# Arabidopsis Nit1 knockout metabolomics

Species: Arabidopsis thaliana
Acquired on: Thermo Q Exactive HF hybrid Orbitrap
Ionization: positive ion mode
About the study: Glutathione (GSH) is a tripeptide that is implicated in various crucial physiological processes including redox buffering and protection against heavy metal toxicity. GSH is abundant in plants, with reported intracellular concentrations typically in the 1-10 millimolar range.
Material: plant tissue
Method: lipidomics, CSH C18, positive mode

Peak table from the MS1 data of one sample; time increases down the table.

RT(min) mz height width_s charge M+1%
5.53 906.5171 7.7e5 3 - -
5.53 200.0740 6.6e5 8 - -
5.53 826.6421 6.5e5 3 - -
5.53 601.5195 6.0e5 3 1 50
5.53 226.8767 5.2e5 3 2 35
5.54 840.6567 7.7e5 7 1 64
5.54 436.3426 5.2e5 7 - -
5.55 810.6255 4.6e6 3 1 51
5.55 552.4332 1.7e6 4 1 47
5.55 768.5796 1.6e6 4 1 64
5.55 824.6418 9.4e5 3 - -
5.55 214.1057 6.1e5 6 - -
5.56 723.5214 1.8e6 3 1 49
5.58 131.1626 1.6e6 21 - -
5.59 214.1019 1.5e6 8 - -
5.59 809.0854 1.5e6 3 1 33
5.59 196.6528 4.0e6 4 - -
5.59 196.8976 3.2e6 4 - -
5.59 490.4260 2.1e6 3 1 29
5.59 196.9035 2.0e6 3 - -
5.59 797.5916 1.8e6 4 2 90
5.59 184.0736 8.1e5 4 - -
5.59 814.2567 7.6e5 3 - -
5.59 760.3304 7.5e5 3 - -
5.59 824.5569 6.6e5 4 - -
5.59 792.6964 5.4e5 4 - -
5.59 1190.8915 4.9e5 3 - -
5.59 876.5720 4.7e5 6 - -
5.59 197.1540 4.5e5 3 - -
5.60 341.3057 8.0e5 3 1 13
5.60 337.2740 6.6e5 2 - -
5.61 780.5802 5.5e5 4 - -
5.61 603.5356 5.3e5 3 - -
5.62 258.0979 6.4e5 42 - -
5.63 902.6487 1.9e6 3 1 55
5.63 740.5181 1.5e6 3 1 46
5.63 834.2209 7.6e5 5 - -
5.63 815.6269 6.1e5 4 - -
5.64 835.2218 6.9e5 3 1 82
5.64 680.5993 5.4e5 7 - -
